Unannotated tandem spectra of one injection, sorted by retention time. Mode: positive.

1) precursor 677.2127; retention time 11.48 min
#m/z  rel. int.
674.6978  100
674.9419  69
674.4493  67
677.2153  54
675.1995  46
675.4592  42
117.0953  40
447.2834  26
505.3263  25
175.1346  23
607.3992  23
525.3519  22
417.2644  22
468.3006  21
186.1265  20
438.2910  20
482.3075  20
540.3621  20
177.1146  20
663.4385  20
584.3834  20
89.0644  19
81.0352  19
396.2437  19
563.3690  19
496.8358  19
402.2580  19
233.1779  18
504.3307  18
635.4099  18

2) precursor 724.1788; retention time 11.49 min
#m/z  rel. int.
721.1606  100
720.8271  70
721.4940  68
721.8315  31
706.4836  22
706.1507  21
722.1625  13
438.2886  12
679.4572  11
706.8203  10
447.2943  10
467.3090  10
505.3340  9
621.4194  9
722.4876  9
389.2508  8
496.3300  8
409.2690  8
563.3741  8
380.2471  7
117.0946  7
175.1364  6
525.3511  6
438.7892  6
554.3721  6
722.2285  5
467.8127  5
496.8309  5
233.1773  4
680.4611  4
186.1279  4
583.3954  4
409.7694  4
351.2288  4
622.4212  3
707.1537  3

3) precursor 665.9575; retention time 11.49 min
#m/z  rel. int.
663.6937  100
665.9532  71
663.4410  67
663.9392  61
226.9541  43
664.4430  34
438.2884  32
664.1938  32
467.3052  30
525.3478  25
496.3292  21
468.3026  21
87.0471  21
158.9666  20
117.0933  20
402.2607  18
504.3256  18
511.3350  17
313.1999  17
417.2627  17
621.4142  17
505.3321  16
555.3613  16
533.3450  16

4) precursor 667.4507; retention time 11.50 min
#m/z  rel. int.
667.4458  100
663.9377  15
446.2850  11
226.9538  10
664.4431  10
497.3223  9
496.3315  9
664.1945  9
475.3061  8
467.3097  7
663.6949  7
438.2893  7
525.8556  7
533.3442  7
447.2888  7
613.4037  7
410.2582  6
562.3679  6
584.3826  6
583.3954  6
490.3149  6
417.2626  6
467.8084  6
554.3770  6
453.2937  6
117.0945  6

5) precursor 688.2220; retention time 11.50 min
#m/z  rel. int.
117.0942  100
670.2087  100
686.1149  80
447.2948  79
467.3048  79
670.4546  75
685.4511  66
505.3323  66
175.1355  65
621.4074  64
496.3303  63
389.2480  62
226.9541  61
115.0790  60
685.2045  59
525.3541  58
438.2932  58
380.2485  57
686.4597  56
438.7880  54
233.1809  53
409.2687  52
489.3219  52
99.0851  51
667.6976  49
89.0623  48
600.3738  47
685.9598  47
554.3720  47
157.1270  46
371.2391  46
584.3845  45
186.1262  43
331.2088  43

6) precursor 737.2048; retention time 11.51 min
#m/z  rel. int.
460.3041  100
467.3086  97
117.0947  97
489.3235  95
438.2894  93
431.2823  88
409.2688  80
447.2915  76
735.5000  74
679.4612  72
433.2789  72
525.3544  71
723.4871  71
496.3297  69
402.2617  66
518.3427  65
175.1355  64
505.3368  64
491.3207  58
665.4427  58
621.4176  57
547.3633  56
563.3758  54
389.2524  53
489.8235  51
607.4012  50
438.7914  49
375.2366  48
554.3726  48
157.1253  47
467.8093  47
409.7702  46
380.2466  45
549.3632  44
431.7826  44
576.3834  42

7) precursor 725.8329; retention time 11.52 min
#m/z  rel. int.
725.8336  100
706.4875  12
706.1512  12
409.2693  9
496.3295  8
438.2896  8
467.3112  8
447.2950  7
706.8214  7
679.4595  6
389.2522  6
505.3348  6
621.4186  6
525.3519  6
380.2475  5
563.3771  5
117.0951  5
554.3730  4
467.8134  4
496.8341  4
438.7922  4
525.8535  4
583.3945  3
175.1365  3
409.7699  3
554.8763  3
707.1538  3
680.4631  3
351.2270  3
233.1783  3
371.2415  2
186.1259  2
313.2018  2
380.7510  2
583.8951  2
99.0846  2

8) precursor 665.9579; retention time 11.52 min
#m/z  rel. int.
663.6926  100
665.9568  98
663.9438  62
663.4440  55
226.9543  38
467.3095  35
664.1941  34
583.3935  31
554.3639  30
533.3504  30
496.3352  30
446.2867  30
664.4382  29
380.2523  24
525.3520  23
438.2856  22
117.0944  22
475.3026  21
584.3995  21
461.2923  21
511.3355  21
175.1363  21
447.2914  20
133.0901  20
233.1769  20
612.4189  20
389.2544  19
540.3572  19
621.4119  19
497.3177  19
583.8929  19
504.3347  19

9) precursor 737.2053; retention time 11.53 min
#m/z  rel. int.
489.3247  100
431.2818  95
460.3017  94
467.3092  90
438.2896  83
547.3639  81
723.4882  79
496.3296  79
447.2928  75
402.2630  72
409.2689  72
117.0955  71
389.2519  71
518.3448  70
433.2788  67
679.4581  64
607.4019  64
665.4451  62
563.3770  58
175.1357  57
373.2397  57
525.3495  54
380.2468  54
505.3334  54
621.4228  51
735.4967  51
491.3192  49
554.3737  47
496.8328  47
375.2382  46
467.8128  44
460.8045  42
233.1780  41
99.0842  39
438.7929  39
489.8281  37

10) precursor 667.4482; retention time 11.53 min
#m/z  rel. int.
667.4470  100
226.9531  9
663.9431  8
496.3359  8
525.3502  8
664.1921  8
438.2859  7
467.3067  7
117.0952  7
554.3771  7
453.2901  6
583.3950  6
417.2715  6
664.4490  6
562.3683  6
504.3282  6
446.2909  5
583.8974  5
409.2668  5
541.3514  5
475.3052  5
620.4096  5
555.3698  5
175.1357  5
511.3378  4
424.2771  4
540.3497  4
233.1770  4
483.3135  4
482.3138  4

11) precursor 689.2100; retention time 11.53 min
#m/z  rel. int.
689.2111  100
686.8044  35
687.1352  28
687.4709  18
409.2698  11
496.3318  10
686.4653  10
467.3089  8
133.0891  8
389.2499  7
175.1385  7
447.2910  6
438.2885  6
525.3554  6
233.1806  6
226.9548  6
686.1162  6
108.0899  6
679.4560  6
380.2493  6
600.3827  5
547.3693  5
117.0943  5
554.8740  5
157.1259  5
539.3026  5
563.3768  5
411.2582  5
518.3463  5
554.3746  4
685.9542  4
519.3393  4
177.1174  4
607.3995  4
505.3466  4
576.3922  4

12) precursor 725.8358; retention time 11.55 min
#m/z  rel. int.
725.8357  100
467.3118  9
438.2916  8
447.2957  7
409.2707  7
679.4603  7
496.3325  6
505.3363  6
706.4872  6
389.2531  6
706.1522  6
525.3536  5
621.4195  5
117.0951  5
563.3779  5
380.2481  5
467.8138  4
706.8217  4
438.7915  4
554.3745  4
496.8338  4
525.8568  4
409.7712  3
175.1372  3
583.3965  3
351.2303  3
680.4649  3
186.1276  3
233.1774  2
380.7505  2
371.2437  2
313.2022  2
583.8936  2
157.1084  2
554.8752  2
612.4149  2

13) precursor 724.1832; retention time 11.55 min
#m/z  rel. int.
721.1632  100
720.8298  65
721.4983  64
438.2910  52
505.3368  52
447.2959  51
467.3121  51
496.3331  51
679.4618  50
409.2704  47
563.3780  44
621.4185  41
117.0950  39
389.2534  37
380.2495  34
525.3530  34
721.8316  33
706.4858  32
467.8137  30
175.1364  29
554.3766  28
706.1530  28
496.8341  26
438.7930  24
583.3960  21
186.1274  21
233.1775  20
409.7726  20
351.2290  18
157.1262  18
525.8552  17
612.4180  17
622.4233  16
680.4659  16
722.1651  16
371.2428  14

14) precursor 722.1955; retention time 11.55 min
#m/z  rel. int.
438.2922  100
467.3124  98
409.2695  92
496.3330  91
447.2958  85
679.4613  84
505.3373  73
525.3534  67
621.4206  65
389.2535  64
563.3787  61
380.2502  57
467.8145  55
117.0946  53
438.7931  48
554.3758  48
496.8333  46
525.8572  42
175.1370  40
409.7715  37
554.8758  31
380.7510  29
583.3908  29
680.4650  28
313.2022  28
157.1086  27
622.4237  26
371.2444  26
186.1277  25
233.1786  24
351.2294  24
429.2853  23
612.4154  23
157.1263  23
215.1501  22
468.3146  22

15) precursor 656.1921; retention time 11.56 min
#m/z  rel. int.
656.1919  100
652.9381  14
652.6934  10
653.1890  10
482.3181  6
424.2767  5
453.2985  5
511.3418  5
540.3625  5
389.2554  5
652.4406  4
584.3904  4
439.2834  4
117.0960  4
526.3538  4
388.2458  4
431.2840  4
555.3659  4
548.3533  4
467.3114  4
419.2707  4
505.3333  4
496.3353  3
447.2916  3
361.2203  3
432.2764  3
621.4191  3
504.3327  3
374.2314  3
598.4026  3
446.2906  3
627.4208  3
490.3044  3

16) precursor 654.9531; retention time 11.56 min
#m/z  rel. int.
652.6911  100
652.9399  73
652.4401  72
653.1916  31
447.2938  25
651.4363  21
482.3217  20
409.2642  17
511.3391  17
389.2530  17
117.0951  17
453.2917  16
438.2890  16
584.3865  16
395.2529  16
653.4446  16
419.2663  15
554.3738  14
490.3078  14
431.2750  14
540.3550  13
475.3089  13
87.0478  12
417.2639  12
562.3745  12
175.1386  12
555.3648  12
226.9556  11
424.2715  11
598.8988  11
612.4118  11
461.2931  11
541.3600  11
403.2610  11

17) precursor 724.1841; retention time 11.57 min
#m/z  rel. int.
679.4628  100
438.2913  96
447.2956  95
409.2693  92
467.3113  90
721.1631  87
621.4205  83
505.3364  82
563.3788  81
496.3326  78
389.2523  71
525.3533  68
721.4990  63
720.8305  62
117.0948  54
438.7926  51
380.2498  50
554.3752  48
175.1364  48
467.8145  46
496.8344  45
583.3952  40
525.8551  39
706.1517  39
706.4882  37
409.7718  37
371.2427  33
233.1783  32
554.8759  32
680.4647  31
313.2028  31
157.1078  29
186.1284  28
99.0851  28
612.4161  27
622.4255  26

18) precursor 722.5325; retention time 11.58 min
#m/z  rel. int.
438.2923  100
467.3126  94
409.2705  83
496.3326  79
679.4625  73
447.2951  71
505.3379  64
380.2492  61
621.4217  61
720.8288  60
525.3546  60
563.3795  57
389.2541  57
117.0952  51
467.8135  47
175.1372  46
554.3740  46
438.7925  41
496.8349  37
525.8572  35
186.1281  33
409.7702  32
583.3967  31
351.2295  30
313.2011  28
680.4651  28
233.1779  27
371.2435  24
380.7516  23
157.1071  23
554.8786  22
612.4158  21
157.1269  20
583.8983  20
564.3821  20
622.4240  20

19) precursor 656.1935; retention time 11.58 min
#m/z  rel. int.
656.1928  100
652.6871  9
652.9364  8
453.2982  5
117.0946  5
395.2514  4
424.2755  4
653.1886  4
467.3137  4
447.2893  4
496.3358  4
621.4170  4
548.3517  4
438.2928  4
577.3727  3
352.2209  3
482.3168  3
519.3361  3
653.4349  3
380.2495  3
389.2492  3
409.2653  3
511.3346  3
583.3945  3
460.3034  3
540.3594  3
361.2216  3
431.2830  3
555.3638  3
569.8793  3
505.3418  3
583.9000  3
446.2902  3
417.2638  3
157.1275  3
511.8335  3

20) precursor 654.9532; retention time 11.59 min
#m/z  rel. int.
652.6887  100
652.4406  91
652.9377  76
653.1895  48
467.3124  38
482.3123  37
525.3550  32
117.0941  29
651.4309  28
417.2655  26
424.2787  24
533.3492  22
453.2976  21
438.2893  21
396.2448  21
511.3389  21
402.2654  21
461.2961  20
99.0850  19
468.3028  19
505.3328  19
540.3582  19
562.8685  19
496.3345  18
133.0907  18
526.3468  18
410.2667  18
395.2553  18
491.3236  18
409.2706  18
554.3719  17
447.2874  17
562.3710  17
497.3197  17

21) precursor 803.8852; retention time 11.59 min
#m/z  rel. int.
803.8861  100
117.0945  5
468.3044  5
497.3246  4
467.3093  4
409.2711  4
157.1270  4
380.2478  4
175.1357  4
99.0856  4
679.4628  4
584.3853  4
797.5294  3
438.2885  3
439.2795  3
526.3398  3
391.2343  3
795.5504  3
737.5015  3
555.3644  3
496.3319  3
505.3357  3
186.1283  3
525.3480  3
555.8637  3
740.1735  3
740.5080  3
467.8083  3
447.2966  3
681.4464  3
755.5340  3
410.2584  3
233.1779  3
613.4081  2
226.9557  2
439.7824  2

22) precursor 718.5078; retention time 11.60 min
#m/z  rel. int.
438.2919  100
505.3352  92
447.2934  89
496.3316  86
409.2704  85
467.3114  83
389.2525  81
679.4576  74
621.4197  74
117.0946  73
563.3768  72
525.3512  68
175.1361  63
380.2473  53
714.9746  48
554.3715  42
233.1781  42
438.7906  38
186.1281  36
467.8116  35
157.1260  34
371.2424  34
583.3956  32
99.0844  32
313.2001  32
496.8344  31
680.4651  31
715.2292  29
331.2114  28
115.0793  27
554.8750  26
448.2977  25
409.7704  25
351.2291  24
215.1503  22
506.3402  21

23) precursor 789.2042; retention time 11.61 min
#m/z  rel. int.
789.2076  100
740.5087  5
446.2895  5
117.0943  5
475.3069  4
496.3352  4
447.2944  4
409.2718  4
504.3309  4
417.2671  3
533.3491  3
467.3117  3
505.3368  3
620.4146  3
389.2538  3
99.0835  3
460.3058  3
438.2893  3
157.1273  3
737.4953  3
591.3951  3
621.4146  3
753.4992  3
562.3730  3
679.4562  3
563.3716  3
504.8281  3
489.3206  3
175.1361  2
533.8487  2
115.0796  2
405.2528  2
740.1715  2
233.1783  2
463.2889  2
475.8118  2

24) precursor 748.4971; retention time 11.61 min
#m/z  rel. int.
725.8318  100
725.4997  88
726.1679  74
726.5015  36
726.8367  17
744.8369  13
745.1774  12
745.5146  8
117.0949  5
727.1754  5
447.2912  4
745.8411  4
727.5032  4
389.2531  3
467.3110  3
482.3174  3
746.1729  3
679.4648  3

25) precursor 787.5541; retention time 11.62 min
#m/z  rel. int.
117.0949  100
446.2879  82
175.1365  76
784.1968  76
784.5358  76
447.2965  76
504.3281  66
740.5090  62
496.3328  58
740.8474  58
737.5029  58
621.4196  57
525.3554  55
417.2680  55
533.3490  54
679.4620  53
505.3342  53
563.3798  52
533.8527  52
475.3056  50
99.0851  49
785.5213  48
753.4976  46
467.3096  45
389.2515  45
438.2885  44
695.4585  44
784.8707  43
157.1257  42
562.3718  41
521.3325  40
740.1706  40
482.3135  40
475.8137  37
409.2698  36
380.2489  35

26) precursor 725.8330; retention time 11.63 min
#m/z  rel. int.
725.8333  100
438.2894  7
467.3103  6
496.3313  6
409.2691  6
447.2944  6
679.4597  5
525.3517  5
563.3771  5
621.4187  5
380.2484  4
389.2523  4
505.3348  4
117.0949  4
438.7915  4
467.8119  3
554.3726  3
496.8327  3
525.8543  3
175.1365  3
186.1274  3
583.3936  3
351.2274  3
554.8741  3
409.7698  2
680.4628  2
313.2014  2
371.2437  2
233.1782  2
622.4223  2
380.7497  2
583.8957  2
99.0843  2
448.2967  2
157.1252  2
331.2124  1

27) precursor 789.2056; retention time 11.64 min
#m/z  rel. int.
789.2081  100
446.2873  4
504.3304  4
533.3497  4
467.3087  4
438.2866  4
409.2685  4
117.0950  4
417.2654  3
679.4608  3
740.8430  3
447.2924  3
740.5091  3
157.1264  3
591.3926  3
175.1368  3
562.3692  3
388.2442  3
475.3065  3
737.5018  3
621.4171  3
504.8303  3
505.3369  2
740.1746  2
186.1271  2
405.2466  2
785.5157  2
99.0848  2
695.4568  2
725.8322  2
525.3532  2
496.3316  2
725.5073  2
438.7920  2
554.3776  2
380.2485  2

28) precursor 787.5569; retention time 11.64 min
#m/z  rel. int.
504.3304  100
175.1368  100
784.5364  93
157.1247  91
117.0949  87
446.2874  85
533.3493  82
438.2910  82
737.5005  81
496.3313  81
475.3075  77
784.2005  75
784.8676  74
562.3670  73
467.3125  72
740.5097  70
695.4582  67
679.4597  65
186.1286  64
417.2657  63
409.2685  62
388.2442  62
447.2957  62
233.1778  61
753.4949  61
389.2513  59
504.8329  59
475.8083  58
87.0483  56
740.1772  56
380.2513  55
99.0852  52
359.2249  52
563.3757  52
740.8384  52
785.5183  51

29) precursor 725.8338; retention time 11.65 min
#m/z  rel. int.
725.8338  100
438.2907  7
467.3108  7
409.2701  6
496.3313  6
447.2944  6
679.4599  6
505.3353  5
563.3766  4
621.4186  4
380.2476  4
525.3521  4
389.2528  4
117.0946  4
554.3731  4
467.8123  3
438.7916  3
525.8536  3
496.8336  3
175.1367  3
409.7703  3
583.3926  3
680.4636  2
186.1279  2
313.2010  2
351.2280  2
380.7502  2
554.8735  2
233.1773  2
583.8961  2
622.4227  2
371.2423  2
612.4158  2
157.1080  2
99.0848  1
331.2111  1

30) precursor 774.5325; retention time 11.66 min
#m/z  rel. int.
774.5326  100
725.8314  12
725.5007  8
726.1687  6
467.3118  5
511.3379  5
540.3585  5
447.2938  5
496.3299  5
679.4595  5
424.2746  5
737.5026  4
395.2530  4
453.2936  4
409.2689  4
117.0942  4
438.2899  4
175.1369  4
726.5048  3
505.3373  3
482.3176  3
525.3589  3
621.4174  3
380.2461  3
467.8142  3
767.5164  3
540.8558  3
569.3807  3
389.2516  3
157.1261  3
361.2226  3
754.8524  3
569.8784  2
186.1260  2
651.4277  2
477.3035  2

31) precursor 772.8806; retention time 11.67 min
#m/z  rel. int.
725.8332  100
769.8606  77
725.5005  74
769.5261  73
726.1648  64
770.1960  63
511.3369  37
424.2757  37
726.5068  35
496.3318  34
175.1372  34
453.2941  34
467.3107  34
482.3177  34
438.2920  33
117.0950  33
770.5282  31
679.4597  30
409.2679  30
447.2948  30
569.3752  30
226.9549  28
233.1771  28
505.3342  28
453.7970  27
737.5078  27
395.2557  26
366.2335  26
767.5142  25
157.1252  24
99.0850  24
651.4232  23
540.3589  22
621.4196  22
419.2614  22
511.8387  20

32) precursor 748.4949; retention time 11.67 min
#m/z  rel. int.
725.8326  100
725.4982  90
726.1693  64
726.5018  31
745.1783  27
744.8436  23
726.8391  17
745.5128  16
745.8479  10
727.1656  5
746.1719  4

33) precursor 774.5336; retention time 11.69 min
#m/z  rel. int.
774.5327  100
725.8346  9
725.4997  9
726.1696  6
511.3383  5
424.2738  4
117.0944  4
175.1378  4
737.5072  4
482.3177  4
438.2896  4
419.2605  4
679.4596  4
409.2703  4
496.3340  4
525.3515  3
453.2968  3
767.5131  3
598.4012  3
389.2527  3
477.3061  3
540.3583  3
505.3327  3
467.3145  3
395.2559  3
447.2938  3
621.4182  3
709.4741  3
380.2487  3
186.1283  2
755.1825  2
233.1789  2
569.3796  2
726.5062  2
651.4325  2
593.3929  2

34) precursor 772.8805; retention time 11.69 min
#m/z  rel. int.
725.8300  100
725.5007  79
726.1677  78
117.0949  77
769.8586  68
482.3206  61
438.2915  57
453.2956  54
769.5225  51
419.2617  49
770.1969  49
511.3368  48
467.3140  48
737.5016  47
175.1374  47
726.5031  46
496.3302  40
767.5107  40
395.2536  40
424.2716  38
540.3616  37
477.3060  36
525.3542  35
447.2939  35
409.2713  34
380.2498  34
679.4669  34
99.0856  33
621.4151  33
770.5341  33
226.9545  33
651.4282  33
554.3719  32
389.2562  30
505.3351  30
157.1254  30

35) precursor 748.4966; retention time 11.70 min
#m/z  rel. int.
725.5007  100
725.8352  96
726.1694  69
745.1804  40
726.5032  33
744.8421  29
745.5168  23
726.8394  17
745.8481  14
746.1857  7
727.1713  6
744.5093  4
746.5146  4

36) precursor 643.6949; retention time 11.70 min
#m/z  rel. int.
640.9109  100
640.4098  78
641.9305  77
641.4221  66
467.3080  48
641.6817  46
642.1918  35
512.3300  31
117.0942  30
438.2876  28
496.3309  28
447.2965  26
518.3444  26
460.8045  25
570.3668  24
175.1366  24
504.3399  23
419.2628  23
591.3897  22
381.2349  21
409.2695  21
468.3132  21
554.3781  21
489.3258  21
475.3092  21
541.3582  20
438.7924  20
554.8835  20
439.7842  20
525.3560  20
424.2743  19
497.3256  19

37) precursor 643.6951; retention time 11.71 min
#m/z  rel. int.
640.9117  100
641.4269  88
640.4121  85
641.9310  84
641.6824  49
525.3527  38
409.2682  30
496.3311  29
496.8309  25
460.3069  25
518.3458  25
467.3089  22
431.2836  22
583.3982  21
438.2890  21
468.3096  21
447.2976  19
570.3616  19
554.3791  19
554.8762  18
402.2550  18
525.8461  18
175.1357  17
642.1788  17
519.8374  17
432.2718  17
547.3647  16
621.4086  16
489.8268  16
461.2928  16
489.3309  15

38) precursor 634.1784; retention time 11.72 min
#m/z  rel. int.
634.1784  100
226.9556  21
158.9675  13
631.4052  10
630.6776  7
630.9260  6
631.1731  6
438.2925  5
525.3557  4
496.3282  4
482.3132  4
632.4246  3
90.9814  3
497.3246  3
612.4207  3
99.0831  3
117.0947  3
489.3216  3
395.2574  3
403.2502  3
447.2885  3
409.2713  3
417.2701  2
446.2907  2
389.2470  2
569.3780  2
115.0827  2
195.0117  2
460.3055  2
186.1322  2
381.2418  2
623.4009  2

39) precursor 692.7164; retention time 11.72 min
#m/z  rel. int.
692.7152  100
689.2121  28
689.4590  27
689.7123  18
689.9639  9
117.0956  8
583.3864  8
489.3285  6
133.0905  6
678.4491  6
681.4517  6
504.3304  6
526.3449  6
555.3650  6
157.1281  5
533.3436  5
525.3566  5
497.3200  5
475.3097  5
562.3784  5
606.4067  5
424.2787  5
87.0482  5
540.3616  5
678.6988  5
563.3752  5
467.3101  5
612.4097  5
688.9600  5
389.2442  5
554.3783  5
677.9512  5

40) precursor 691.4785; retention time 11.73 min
#m/z  rel. int.
689.4572  100
689.2119  99
688.9624  85
689.7051  34
117.0948  28
689.9667  28
175.1373  23
439.2819  21
677.9586  20
526.3441  20
496.3303  19
678.4566  17
446.2852  16
621.4182  16
554.3737  16
584.3865  15
613.4061  15
475.3084  14
115.0779  14
497.3335  14
226.9561  14
381.2439  13
583.3879  13
447.2915  13
460.3051  13
555.3651  13
554.8763  13
438.2923  12
505.3289  12
525.3480  12

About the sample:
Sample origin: Mus musculus
MS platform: impact
Study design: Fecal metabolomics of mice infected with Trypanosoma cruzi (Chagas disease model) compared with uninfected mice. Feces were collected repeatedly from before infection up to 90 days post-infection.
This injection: infection phase: post; material: feces; extract: 50% methanol; treatment: uninfected control; latitude and longitude as deposited: 32.84 N, 117.26 W; health: healthy; time: day 10 post-infection; method: LC-MS C18 positive ESI, maXis Impact
